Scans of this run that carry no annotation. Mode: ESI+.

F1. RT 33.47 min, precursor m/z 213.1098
m/z = 61.9783, y = 100
m/z = 61.9800, y = 94
m/z = 116.8978, y = 98
m/z = 213.1100, y = 999

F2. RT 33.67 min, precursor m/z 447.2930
m/z = 53.9975, y = 62
m/z = 88.9364, y = 46
m/z = 149.0237, y = 102
m/z = 319.2564, y = 56
m/z = 447.2933, y = 999

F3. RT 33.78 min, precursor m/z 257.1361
m/z = 87.8904, y = 67
m/z = 149.9534, y = 63
m/z = 189.7738, y = 85
m/z = 257.1364, y = 999

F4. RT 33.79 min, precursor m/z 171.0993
m/z = 69.0700, y = 82
m/z = 83.0857, y = 65
m/z = 89.0710, y = 55
m/z = 90.1022, y = 62
m/z = 100.9485, y = 56
m/z = 106.0541, y = 50
m/z = 135.1167, y = 50
m/z = 139.8902, y = 49
m/z = 143.0848, y = 61
m/z = 148.0913, y = 53
m/z = 153.0910, y = 80
m/z = 153.8564, y = 51
m/z = 171.0993, y = 999

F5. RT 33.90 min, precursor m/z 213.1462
m/z = 62.0857, y = 50
m/z = 79.8748, y = 59
m/z = 204.2143, y = 69
m/z = 213.1463, y = 999

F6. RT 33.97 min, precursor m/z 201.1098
m/z = 81.9534, y = 51
m/z = 86.0161, y = 46
m/z = 103.8721, y = 44
m/z = 105.0490, y = 46
m/z = 123.1170, y = 102
m/z = 151.0756, y = 52
m/z = 201.1101, y = 999

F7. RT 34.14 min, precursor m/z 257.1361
m/z = 52.0833, y = 56
m/z = 168.1145, y = 83
m/z = 193.2086, y = 73
m/z = 219.8868, y = 62
m/z = 257.1364, y = 999

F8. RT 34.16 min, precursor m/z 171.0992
m/z = 64.0550, y = 51
m/z = 83.0857, y = 94
m/z = 89.0710, y = 136
m/z = 93.0699, y = 60
m/z = 111.0442, y = 59
m/z = 111.0806, y = 87
m/z = 125.0962, y = 67
m/z = 125.1327, y = 61
m/z = 135.1168, y = 71
m/z = 153.0913, y = 107
m/z = 154.0860, y = 120
m/z = 171.0994, y = 999

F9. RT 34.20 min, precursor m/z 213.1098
m/z = 71.0661, y = 53
m/z = 93.9222, y = 55
m/z = 107.9878, y = 65
m/z = 170.0046, y = 56
m/z = 213.1100, y = 999

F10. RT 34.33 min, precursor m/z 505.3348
m/z = 51.0189, y = 48
m/z = 81.9244, y = 52
m/z = 126.9509, y = 66
m/z = 149.9108, y = 67
m/z = 337.2557, y = 75
m/z = 349.2113, y = 80
m/z = 446.4673, y = 69
m/z = 505.3354, y = 999

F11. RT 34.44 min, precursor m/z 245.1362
m/z = 82.0701, y = 53
m/z = 82.9386, y = 51
m/z = 105.8884, y = 52
m/z = 179.9720, y = 51
m/z = 195.8571, y = 56
m/z = 228.0056, y = 62
m/z = 245.1367, y = 999

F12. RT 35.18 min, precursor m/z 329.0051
m/z = 50.9457, y = 42
m/z = 92.1243, y = 50
m/z = 93.8906, y = 52
m/z = 98.9843, y = 999
m/z = 101.1204, y = 46
m/z = 105.8696, y = 48
m/z = 174.9927, y = 301
m/z = 175.9809, y = 52
m/z = 176.9894, y = 132
m/z = 219.2507, y = 88

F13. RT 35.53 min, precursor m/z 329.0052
m/z = 98.9843, y = 999
m/z = 116.9948, y = 73
m/z = 174.9922, y = 188
m/z = 176.9892, y = 120
m/z = 219.8578, y = 56
m/z = 219.8681, y = 42
m/z = 252.9970, y = 49

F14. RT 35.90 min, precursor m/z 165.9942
m/z = 73.0649, y = 86
m/z = 101.9517, y = 43
m/z = 119.9623, y = 207
m/z = 137.9729, y = 67
m/z = 142.9783, y = 999
m/z = 156.9577, y = 208
m/z = 160.9889, y = 209

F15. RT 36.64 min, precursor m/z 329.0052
m/z = 98.9842, y = 999
m/z = 116.9947, y = 62
m/z = 174.9924, y = 214
m/z = 176.9893, y = 132

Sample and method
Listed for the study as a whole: Synechococcus, environmental samples
MS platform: Q Exactive HF
Preparation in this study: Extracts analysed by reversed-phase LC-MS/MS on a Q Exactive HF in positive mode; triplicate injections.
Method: positive mode LC-MS/MS, Q Exactive HF
Data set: DOM Interlab-LCMS 2021 - Lab24
MassIVE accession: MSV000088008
